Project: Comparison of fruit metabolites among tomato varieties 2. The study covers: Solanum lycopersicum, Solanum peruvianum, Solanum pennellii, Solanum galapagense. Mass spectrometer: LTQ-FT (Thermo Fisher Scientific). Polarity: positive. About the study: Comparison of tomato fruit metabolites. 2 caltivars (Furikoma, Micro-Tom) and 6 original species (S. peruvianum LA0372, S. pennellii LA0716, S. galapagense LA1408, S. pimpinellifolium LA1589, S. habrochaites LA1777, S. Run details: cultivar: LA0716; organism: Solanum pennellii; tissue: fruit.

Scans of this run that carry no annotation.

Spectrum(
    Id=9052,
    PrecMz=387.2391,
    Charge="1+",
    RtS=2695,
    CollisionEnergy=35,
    peaks=[(127.1074, 11), (137.1545, 4), (155.0795, 3), (197.0944, 4), (215.0771, 52), (281.0517, 3), (299.1404, 100), (350.9206, 1), (369.1996, 81)]
)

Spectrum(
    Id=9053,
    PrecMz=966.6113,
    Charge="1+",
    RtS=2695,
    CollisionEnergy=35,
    peaks=[(347.1589, 34), (636.8115, 8), (683.3756, 94), (684.4935, 87), (685.5538, 73), (686.4520, 100), (687.5490, 17), (698.7310, 8), (740.5578, 22), (749.5217, 20), (752.2239, 9), (780.8483, 18), (804.6453, 21), (852.5192, 39), (853.6520, 42), (855.4645, 12), (863.4340, 7), (881.3599, 10), (886.6073, 15), (917.0204, 12), (948.5555, 22), (949.2869, 11)]
)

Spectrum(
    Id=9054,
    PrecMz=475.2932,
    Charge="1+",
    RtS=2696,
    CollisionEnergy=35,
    peaks=[(181.2294, 12), (187.1110, 9), (195.1283, 28), (220.9661, 14), (287.3276, 12), (308.3251, 97), (347.1589, 13), (357.3287, 19), (361.3871, 25), (381.1023, 10), (381.8245, 18), (390.3024, 24), (400.9665, 16), (429.2211, 13), (431.7085, 10), (457.0832, 22), (457.7169, 10), (458.9756, 13), (465.4164, 56), (466.8327, 100)]
)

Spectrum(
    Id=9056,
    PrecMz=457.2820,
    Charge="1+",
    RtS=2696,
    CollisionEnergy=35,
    peaks=[(131.1265, 2), (137.1299, 2), (155.1495, 2), (197.0753, 89), (215.1142, 8), (263.2612, 2), (267.0433, 2), (280.9936, 9), (285.1124, 71), (350.8195, 16), (369.2056, 100)]
)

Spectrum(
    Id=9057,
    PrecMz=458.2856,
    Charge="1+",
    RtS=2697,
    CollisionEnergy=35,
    peaks=[(132.0349, 2), (154.8811, 3), (156.0031, 2), (196.9897, 47), (198.0659, 39), (215.1046, 3), (216.1752, 3), (264.2206, 3), (268.0023, 1), (280.8690, 4), (282.1896, 6), (285.0446, 30), (286.1467, 42), (351.0305, 4), (352.0255, 12), (369.2460, 24), (370.2142, 100)]
)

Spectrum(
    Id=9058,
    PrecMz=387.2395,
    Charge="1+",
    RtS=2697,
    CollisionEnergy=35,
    peaks=[(127.1272, 9), (155.0835, 4), (197.1224, 6), (215.1279, 53), (281.1265, 5), (299.1477, 100), (369.1761, 90)]
)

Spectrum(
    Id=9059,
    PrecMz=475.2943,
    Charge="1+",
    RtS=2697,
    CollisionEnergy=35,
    peaks=[(142.1067, 11), (184.9154, 13), (195.1499, 100), (280.1676, 27), (291.2935, 5), (347.6880, 10), (365.2879, 3), (377.0645, 6), (415.1646, 7), (419.8293, 15), (432.2107, 19)]
)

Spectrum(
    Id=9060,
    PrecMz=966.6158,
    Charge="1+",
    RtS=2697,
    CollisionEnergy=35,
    peaks=[(521.3760, 21), (523.5348, 5), (592.1023, 3), (592.8587, 3), (683.3199, 100), (684.5744, 40), (685.4923, 54), (686.3135, 19), (697.3838, 4), (706.5124, 6), (740.4642, 4), (744.6015, 6), (771.7924, 4), (802.8422, 8), (803.9825, 12), (841.2291, 5), (846.6681, 6), (852.7869, 11), (862.3898, 5), (880.4186, 10), (948.8977, 6), (949.7807, 6)]
)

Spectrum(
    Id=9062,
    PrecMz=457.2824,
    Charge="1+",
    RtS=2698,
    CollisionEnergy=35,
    peaks=[(131.0820, 2), (137.1353, 2), (155.1991, 2), (196.9391, 83), (215.0204, 7), (263.2998, 1), (267.1117, 2), (281.1280, 6), (285.1613, 62), (350.8329, 14), (369.2229, 100)]
)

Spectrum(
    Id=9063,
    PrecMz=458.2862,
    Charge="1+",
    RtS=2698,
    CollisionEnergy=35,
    peaks=[(130.9958, 2), (132.1257, 1), (137.1252, 2), (197.0002, 44), (197.9821, 31), (215.1699, 3), (216.2082, 4), (266.8134, 3), (268.0702, 1), (281.2867, 4), (282.1512, 4), (285.1702, 33), (286.1711, 36), (350.8107, 4), (352.0263, 12), (369.1678, 26), (370.1380, 100)]
)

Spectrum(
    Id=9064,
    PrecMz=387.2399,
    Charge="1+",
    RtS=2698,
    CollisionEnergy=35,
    peaks=[(127.1276, 9), (155.1458, 3), (197.0533, 5), (215.1308, 48), (281.0684, 3), (299.1038, 100), (369.1754, 70)]
)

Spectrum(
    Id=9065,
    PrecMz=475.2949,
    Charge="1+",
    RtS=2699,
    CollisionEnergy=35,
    peaks=[(186.9548, 16), (195.0697, 48), (222.2392, 12), (223.0100, 8), (241.2881, 11), (318.9999, 7), (355.7492, 4), (361.1088, 32), (369.0391, 12), (375.1534, 33), (383.3415, 14), (393.3086, 18), (401.6852, 16), (403.0958, 7), (419.2693, 29), (421.4166, 24), (447.1681, 5), (456.4418, 40), (457.4398, 100), (458.5576, 26)]
)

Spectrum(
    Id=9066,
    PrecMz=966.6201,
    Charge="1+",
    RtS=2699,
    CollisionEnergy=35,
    peaks=[(385.2415, 13), (405.1058, 12), (521.3955, 10), (523.1384, 18), (558.6293, 10), (571.0178, 14), (592.4803, 26), (683.4072, 100), (684.2375, 69), (685.4836, 84), (686.3228, 74), (700.2639, 7), (739.5270, 24), (740.5599, 12), (793.4230, 11), (837.9857, 13), (852.8450, 27), (880.5583, 17), (902.2946, 9), (906.0624, 12), (922.2712, 14), (948.9295, 16)]
)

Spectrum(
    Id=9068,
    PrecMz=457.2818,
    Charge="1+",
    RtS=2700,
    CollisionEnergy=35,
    peaks=[(131.1174, 3), (155.1179, 3), (197.0944, 70), (215.1467, 7), (263.1775, 1), (266.9078, 3), (281.2180, 5), (285.1523, 58), (350.9632, 9), (369.1970, 100)]
)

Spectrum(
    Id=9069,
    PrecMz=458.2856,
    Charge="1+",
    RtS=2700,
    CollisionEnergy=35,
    peaks=[(131.0092, 2), (132.0487, 1), (138.0816, 1), (155.1080, 4), (196.9999, 47), (198.0440, 39), (215.0638, 7), (216.0989, 4), (266.9893, 1), (268.0418, 1), (281.1111, 3), (282.1404, 8), (285.0704, 28), (286.1286, 40), (350.9830, 4), (352.0698, 11), (369.2903, 31), (370.2221, 100)]
)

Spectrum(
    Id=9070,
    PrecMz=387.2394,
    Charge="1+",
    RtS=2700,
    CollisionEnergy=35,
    peaks=[(127.1122, 11), (137.1555, 3), (153.1165, 1), (155.1175, 4), (197.0804, 7), (215.1199, 46), (239.0356, 1), (281.0024, 5), (299.1267, 100), (369.1540, 74)]
)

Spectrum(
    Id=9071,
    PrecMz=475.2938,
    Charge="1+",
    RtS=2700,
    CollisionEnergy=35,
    peaks=[(164.1609, 10), (194.9498, 21), (271.1352, 12), (285.2898, 14), (326.3402, 10), (327.7721, 21), (336.2207, 16), (352.2116, 12), (363.2433, 9), (365.2054, 15), (383.2148, 34), (403.2448, 15), (405.0002, 23), (415.3034, 10), (419.2282, 12), (422.4614, 15), (439.1747, 12), (443.1784, 16), (448.2860, 9), (457.3087, 100), (458.3814, 19), (466.8117, 15)]
)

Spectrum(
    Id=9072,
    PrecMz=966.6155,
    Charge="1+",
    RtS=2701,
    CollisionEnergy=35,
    peaks=[(498.4655, 6), (524.2635, 5), (592.3639, 28), (613.5162, 11), (617.4322, 10), (622.8674, 10), (683.4905, 100), (684.4304, 41), (685.5287, 50), (686.4651, 32), (687.2999, 12), (722.3268, 5), (739.1611, 6), (749.3561, 13), (803.4879, 8), (852.5416, 22), (853.5768, 5), (862.4938, 15), (880.8808, 23), (922.4661, 9), (948.5139, 16), (950.5437, 16)]
)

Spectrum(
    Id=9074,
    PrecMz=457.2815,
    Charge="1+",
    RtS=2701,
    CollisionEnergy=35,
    peaks=[(137.1650, 3), (155.1488, 3), (196.9743, 86), (215.1185, 6), (263.2719, 2), (266.9210, 3), (281.0228, 9), (285.1538, 63), (350.3769, 2), (350.9891, 12), (369.1443, 100)]
)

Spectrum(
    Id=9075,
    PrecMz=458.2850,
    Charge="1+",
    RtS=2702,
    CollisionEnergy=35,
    peaks=[(137.1786, 3), (155.1838, 5), (196.9593, 57), (198.1037, 38), (215.0787, 6), (216.1733, 4), (263.1640, 1), (264.1387, 1), (267.0294, 1), (267.9680, 3), (280.9057, 3), (281.7178, 4), (282.3274, 3), (285.1085, 38), (286.1120, 47), (350.9739, 2), (351.9574, 10), (369.2662, 33), (370.1628, 100)]
)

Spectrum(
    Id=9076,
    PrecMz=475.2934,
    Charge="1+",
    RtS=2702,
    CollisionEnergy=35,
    peaks=[(190.9282, 3), (195.0117, 6), (211.9429, 8), (222.2014, 8), (253.0631, 6), (271.2438, 13), (277.1302, 11), (326.3188, 13), (337.0851, 9), (348.4086, 13), (363.2176, 10), (373.4116, 9), (383.4614, 7), (384.9928, 11), (391.4140, 3), (401.1004, 3), (408.8642, 9), (418.9784, 3), (437.2135, 6), (439.5066, 11), (444.3648, 6), (456.9772, 100)]
)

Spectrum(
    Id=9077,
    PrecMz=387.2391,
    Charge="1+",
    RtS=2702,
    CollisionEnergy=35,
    peaks=[(127.1178, 12), (155.1074, 4), (196.9777, 5), (215.1016, 54), (238.9254, 1), (281.0035, 3), (299.1508, 100), (369.1639, 73)]
)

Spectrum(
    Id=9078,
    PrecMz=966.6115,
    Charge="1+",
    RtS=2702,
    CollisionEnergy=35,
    peaks=[(405.2589, 9), (521.6033, 17), (523.6686, 5), (592.1889, 9), (667.3332, 7), (683.3790, 100), (684.4460, 65), (685.3773, 86), (686.2286, 35), (737.3211, 9), (749.4822, 6), (802.8103, 7), (803.9131, 6), (804.6109, 12), (807.7859, 5), (852.7635, 11), (880.4556, 5), (882.3869, 6), (922.6982, 15), (932.0342, 5), (947.6196, 9), (948.9743, 8)]
)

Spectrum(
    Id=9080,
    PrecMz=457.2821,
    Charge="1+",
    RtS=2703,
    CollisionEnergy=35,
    peaks=[(171.2224, 1), (197.0030, 77), (215.1082, 6), (263.1467, 2), (266.9036, 3), (281.2229, 6), (285.1705, 65), (350.2898, 1), (350.9933, 14), (355.1475, 2), (369.2310, 100)]
)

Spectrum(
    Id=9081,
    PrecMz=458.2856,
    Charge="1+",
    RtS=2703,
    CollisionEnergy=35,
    peaks=[(131.1695, 1), (138.0667, 1), (155.0689, 2), (196.9688, 41), (198.0829, 35), (215.0354, 5), (216.2580, 1), (267.0046, 3), (268.0679, 1), (281.1311, 4), (282.1376, 8), (285.1206, 33), (286.2114, 35), (350.8987, 3), (351.9210, 10), (369.2680, 26), (370.1957, 100)]
)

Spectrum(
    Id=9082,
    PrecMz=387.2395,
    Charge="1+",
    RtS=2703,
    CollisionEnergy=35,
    peaks=[(127.0609, 13), (155.0833, 4), (197.1203, 7), (215.1875, 48), (281.0889, 6), (299.1716, 100), (350.8422, 1), (369.1761, 86)]
)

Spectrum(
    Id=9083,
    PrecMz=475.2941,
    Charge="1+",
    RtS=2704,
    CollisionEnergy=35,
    peaks=[(195.2089, 24), (206.9298, 32), (222.0380, 20), (231.1492, 10), (233.2065, 23), (236.2357, 16), (241.1942, 23), (259.1556, 5), (285.2235, 6), (299.3201, 26), (333.6602, 13), (340.9468, 18), (350.3722, 12), (364.9147, 30), (373.4535, 17), (386.8294, 18), (401.4386, 6), (417.3897, 20), (440.8459, 10), (457.0766, 100), (457.9081, 13), (466.5399, 17)]
)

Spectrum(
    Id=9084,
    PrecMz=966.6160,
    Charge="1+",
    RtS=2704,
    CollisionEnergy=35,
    peaks=[(339.3222, 8), (431.7509, 8), (471.2354, 9), (501.3509, 12), (522.4835, 11), (524.3012, 11), (575.7214, 9), (592.4791, 37), (683.3876, 71), (684.3544, 100), (685.4683, 76), (686.3586, 30), (740.7239, 11), (749.2476, 12), (802.3674, 10), (804.2031, 13), (804.8795, 10), (852.6771, 43), (862.5955, 13), (880.7415, 8), (947.9809, 34), (949.1940, 12)]
)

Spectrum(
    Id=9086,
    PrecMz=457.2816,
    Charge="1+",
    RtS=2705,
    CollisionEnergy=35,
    peaks=[(131.0712, 3), (137.1610, 3), (155.1067, 2), (196.9613, 80), (215.1227, 4), (266.8871, 3), (281.2093, 8), (285.0659, 64), (350.9211, 11), (355.2230, 1), (369.2068, 100)]
)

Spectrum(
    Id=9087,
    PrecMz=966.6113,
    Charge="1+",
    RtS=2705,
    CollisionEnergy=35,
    peaks=[(405.0353, 5), (521.5288, 14), (523.2872, 5), (524.5920, 4), (592.4880, 4), (658.5098, 4), (662.3495, 4), (683.3945, 100), (684.4495, 33), (685.4844, 51), (686.5827, 28), (740.8150, 9), (797.0593, 12), (801.7079, 5), (804.0867, 3), (852.5193, 37), (853.6072, 6), (858.3641, 4), (862.6944, 6), (879.4529, 9), (880.4949, 28), (922.7537, 4)]
)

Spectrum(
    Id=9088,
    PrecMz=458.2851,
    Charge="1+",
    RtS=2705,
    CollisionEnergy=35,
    peaks=[(131.1444, 3), (197.0497, 49), (198.0787, 38), (215.0024, 4), (216.0693, 2), (264.2708, 1), (281.2228, 1), (282.1697, 5), (285.1393, 32), (286.1690, 45), (337.9269, 1), (350.9680, 4), (351.8544, 13), (369.3091, 30), (370.1429, 100), (440.3560, 1)]
)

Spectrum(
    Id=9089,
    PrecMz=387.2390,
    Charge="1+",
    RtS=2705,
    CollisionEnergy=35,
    peaks=[(127.1035, 10), (137.1113, 8), (155.1675, 3), (197.0897, 9), (215.1302, 56), (239.0090, 2), (281.1581, 7), (299.0904, 100), (369.2303, 100)]
)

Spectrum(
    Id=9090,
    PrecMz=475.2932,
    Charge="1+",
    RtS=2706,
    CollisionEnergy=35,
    peaks=[(171.1854, 14), (173.0295, 21), (194.8570, 30), (222.0840, 81), (223.2649, 17), (263.2790, 55), (275.2064, 22), (285.2364, 28), (301.3596, 17), (311.1912, 19), (345.4202, 16), (365.0736, 18), (383.4324, 25), (391.7185, 17), (402.9174, 25), (407.0481, 16), (412.0440, 58), (430.6560, 22), (449.5210, 38), (456.2980, 24), (457.4582, 100), (458.9735, 19)]
)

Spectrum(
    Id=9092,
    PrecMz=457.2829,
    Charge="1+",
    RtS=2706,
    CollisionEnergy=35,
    peaks=[(131.1758, 2), (155.1848, 3), (183.0993, 2), (197.0016, 77), (215.1435, 8), (266.8539, 2), (281.0896, 9), (285.1476, 58), (350.8021, 12), (355.0416, 2), (369.2303, 100)]
)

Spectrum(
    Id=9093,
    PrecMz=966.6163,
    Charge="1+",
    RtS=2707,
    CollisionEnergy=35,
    peaks=[(406.3564, 5), (503.3517, 3), (521.3792, 6), (522.1960, 3), (524.2477, 6), (579.1147, 2), (623.1151, 3), (642.4491, 3), (656.5217, 3), (683.3299, 100), (684.3250, 23), (685.3775, 60), (686.2701, 14), (740.2717, 2), (749.5285, 13), (803.5405, 11), (804.6627, 9), (852.4531, 10), (862.7676, 10), (880.4688, 4), (947.6130, 3), (948.7220, 8)]
)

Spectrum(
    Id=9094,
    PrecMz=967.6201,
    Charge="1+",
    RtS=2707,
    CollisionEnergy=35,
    peaks=[(432.1983, 22), (493.3873, 10), (499.1249, 20), (521.2291, 18), (524.4409, 15), (592.7822, 13), (593.6464, 21), (595.6062, 8), (684.3784, 55), (685.4841, 100), (686.2337, 10), (687.4393, 52), (740.7020, 11), (750.4434, 26), (803.8954, 34), (829.9809, 42), (854.1713, 33), (862.8526, 15), (863.6339, 15), (881.2099, 52), (887.1954, 21), (950.5712, 21)]
)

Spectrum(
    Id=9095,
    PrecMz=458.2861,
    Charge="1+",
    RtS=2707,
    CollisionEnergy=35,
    peaks=[(137.1424, 4), (196.9791, 56), (198.0676, 31), (215.1902, 3), (216.0868, 2), (247.9072, 2), (266.9473, 3), (282.2443, 2), (285.1490, 35), (286.2213, 49), (310.2026, 3), (316.1998, 4), (328.0929, 2), (338.2100, 3), (352.0210, 6), (355.0616, 4), (369.2125, 19), (370.2184, 100), (371.0123, 3), (384.2127, 3), (441.1876, 3), (443.1156, 2)]
)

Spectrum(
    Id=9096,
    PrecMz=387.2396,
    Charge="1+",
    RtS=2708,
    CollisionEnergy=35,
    peaks=[(127.1193, 16), (155.0783, 6), (197.0239, 8), (215.2157, 58), (238.8463, 1), (263.1208, 1), (281.1157, 5), (299.0844, 100), (350.9583, 1), (369.1661, 95)]
)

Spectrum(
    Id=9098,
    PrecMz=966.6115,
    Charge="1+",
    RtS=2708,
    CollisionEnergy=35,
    peaks=[(347.3439, 15), (406.0612, 14), (431.4655, 6), (449.3552, 8), (521.3325, 36), (522.4733, 27), (524.3295, 13), (631.5612, 8), (683.3909, 66), (684.4355, 84), (685.4584, 58), (686.4736, 100), (696.4741, 7), (729.4689, 14), (739.4145, 7), (740.4687, 36), (750.2372, 12), (802.3610, 8), (804.4776, 7), (853.4596, 29), (880.9061, 23), (904.9752, 8)]
)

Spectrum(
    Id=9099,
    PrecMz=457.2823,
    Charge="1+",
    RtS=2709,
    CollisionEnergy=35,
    peaks=[(131.0853, 2), (155.0621, 3), (183.0528, 4), (196.9716, 75), (215.2502, 8), (267.0544, 3), (281.1004, 10), (285.1147, 73), (299.1000, 1), (351.0027, 9), (355.0558, 4), (369.1492, 100), (383.3315, 2), (439.0886, 1)]
)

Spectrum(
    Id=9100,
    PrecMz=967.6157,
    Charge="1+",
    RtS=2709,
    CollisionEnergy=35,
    peaks=[(461.0789, 16), (519.0807, 8), (521.4138, 11), (553.4686, 22), (675.5134, 10), (683.5804, 4), (684.4835, 67), (685.4649, 100), (686.0842, 11), (687.5703, 65), (740.2544, 25), (780.5019, 17), (784.8763, 17), (795.0521, 12), (805.1017, 12), (853.6978, 46), (894.0809, 7), (919.5698, 7), (948.7263, 27)]
)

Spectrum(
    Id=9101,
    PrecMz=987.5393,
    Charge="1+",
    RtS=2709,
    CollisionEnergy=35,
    peaks=[(475.2582, 13), (662.8398, 5), (676.2295, 31), (716.1649, 20), (731.2674, 100), (741.4473, 26), (754.2238, 17), (824.3657, 28), (919.6127, 8), (950.9930, 8), (959.0387, 10)]
)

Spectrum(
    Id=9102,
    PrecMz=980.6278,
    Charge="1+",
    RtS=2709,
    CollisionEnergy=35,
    peaks=[(404.2233, 86), (458.8820, 30), (522.9864, 43), (547.3878, 67), (570.8817, 59), (615.2279, 100), (653.9852, 16), (680.8621, 23), (687.4319, 63), (730.0512, 20), (767.0530, 61), (806.7138, 38), (832.1349, 37), (892.5421, 68), (930.4287, 59), (952.6899, 24), (962.5190, 22)]
)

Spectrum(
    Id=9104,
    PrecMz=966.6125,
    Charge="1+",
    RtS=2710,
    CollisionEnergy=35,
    peaks=[(486.5566, 9), (524.4641, 31), (591.9904, 3), (683.0845, 100), (684.2566, 41), (685.3621, 50), (686.3161, 92), (763.4106, 4), (803.2842, 12), (804.4526, 24), (852.1202, 25), (868.3365, 6)]
)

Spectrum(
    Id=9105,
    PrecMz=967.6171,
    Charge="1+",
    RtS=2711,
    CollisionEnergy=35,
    peaks=[(483.1204, 13), (522.6302, 6), (636.5830, 19), (643.3704, 6), (684.2415, 31), (685.4622, 100), (697.6158, 14), (711.1694, 15), (741.2066, 14), (750.5305, 6), (777.2516, 31), (805.6998, 3), (877.1035, 13), (949.6924, 9)]
)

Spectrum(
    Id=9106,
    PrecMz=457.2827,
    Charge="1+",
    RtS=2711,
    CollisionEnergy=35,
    peaks=[(155.1912, 4), (183.0841, 4), (197.0235, 52), (201.0671, 1), (215.1860, 4), (267.1523, 2), (281.0222, 9), (285.1744, 53), (312.2841, 2), (347.3605, 2), (350.8023, 5), (355.2048, 7), (369.1563, 100), (373.1432, 1)]
)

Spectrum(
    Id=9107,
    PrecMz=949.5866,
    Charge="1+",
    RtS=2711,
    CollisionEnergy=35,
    peaks=[(606.6539, 60), (667.2518, 17), (820.5187, 84), (839.8109, 91), (869.5125, 100)]
)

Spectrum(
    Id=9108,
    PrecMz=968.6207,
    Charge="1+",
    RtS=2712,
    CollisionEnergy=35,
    peaks=[(431.4489, 28), (457.9077, 5), (492.0193, 5), (521.6942, 18), (595.6768, 22), (596.7409, 8), (613.5880, 7), (643.6035, 10), (645.4252, 18), (682.3564, 7), (683.5997, 34), (684.4229, 4), (685.1873, 33), (686.6700, 48), (731.1487, 100), (805.5911, 12), (893.3019, 21), (938.4141, 28), (949.6231, 27), (950.9954, 12)]
)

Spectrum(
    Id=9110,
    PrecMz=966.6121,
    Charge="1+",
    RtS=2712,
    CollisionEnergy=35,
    peaks=[(405.9832, 11), (592.8181, 29), (609.4519, 7), (683.4161, 100), (684.4340, 86), (685.4810, 32), (686.5544, 57), (704.5556, 10), (773.1927, 4), (804.6559, 25), (880.3672, 12), (948.5879, 24)]
)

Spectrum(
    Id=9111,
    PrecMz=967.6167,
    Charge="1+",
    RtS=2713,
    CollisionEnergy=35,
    peaks=[(684.8458, 24), (686.1763, 64), (714.0416, 11), (737.5350, 38), (805.5974, 30), (818.2723, 100), (906.2290, 9), (967.6024, 10)]
)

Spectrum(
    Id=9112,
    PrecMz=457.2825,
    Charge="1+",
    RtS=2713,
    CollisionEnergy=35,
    peaks=[(155.0421, 3), (183.1505, 1), (196.9189, 32), (267.1496, 1), (281.0223, 12), (285.1477, 64), (337.2265, 1), (350.9949, 5), (355.0266, 1), (369.2327, 100)]
)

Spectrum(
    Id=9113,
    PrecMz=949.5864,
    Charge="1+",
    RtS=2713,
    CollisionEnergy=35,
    peaks=[(545.3760, 100), (723.6346, 92), (899.0905, 87), (903.7195, 20), (921.3651, 31)]
)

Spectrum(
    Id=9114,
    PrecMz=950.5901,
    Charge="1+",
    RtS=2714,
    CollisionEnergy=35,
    peaks=[(931.8448, 100)]
)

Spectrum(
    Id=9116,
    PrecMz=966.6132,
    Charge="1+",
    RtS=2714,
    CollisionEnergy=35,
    peaks=[(443.1576, 33), (522.4538, 49), (543.4291, 7), (683.9982, 88), (684.6429, 94), (685.4605, 56), (686.5311, 100), (821.4266, 30), (853.4816, 51), (904.4932, 28), (947.7722, 16)]
)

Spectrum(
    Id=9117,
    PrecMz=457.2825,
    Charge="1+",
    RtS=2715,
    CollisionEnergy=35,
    peaks=[(155.1749, 6), (196.9976, 39), (215.0197, 4), (266.9737, 1), (281.1586, 7), (285.1299, 58), (350.9435, 3), (369.2347, 100)]
)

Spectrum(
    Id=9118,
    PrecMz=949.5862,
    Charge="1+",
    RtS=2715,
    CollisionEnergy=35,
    peaks=[(791.6826, 100)]
)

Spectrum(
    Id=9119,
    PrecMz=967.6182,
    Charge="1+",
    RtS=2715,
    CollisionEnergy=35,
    peaks=[(466.9725, 52), (522.2312, 23), (525.2786, 25), (637.5835, 65), (684.2580, 31), (685.3491, 100), (741.4366, 44), (879.3582, 62)]
)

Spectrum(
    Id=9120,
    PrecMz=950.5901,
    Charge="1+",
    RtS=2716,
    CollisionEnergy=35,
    peaks=[(648.5202, 100)]
)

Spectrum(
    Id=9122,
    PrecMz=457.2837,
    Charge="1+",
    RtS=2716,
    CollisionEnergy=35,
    peaks=[(131.0105, 3), (137.1650, 3), (155.0417, 4), (197.0490, 50), (215.0741, 3), (263.1627, 1), (266.8016, 1), (280.9339, 8), (285.1532, 60), (299.1005, 3), (350.7459, 3), (369.2349, 100)]
)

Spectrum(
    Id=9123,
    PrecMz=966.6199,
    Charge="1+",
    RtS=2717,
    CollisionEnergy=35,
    peaks=[(522.5411, 24), (683.3546, 87), (684.3314, 100), (685.3838, 26), (686.4721, 10), (803.8004, 27), (804.7225, 25), (818.1725, 58), (850.9540, 24)]
)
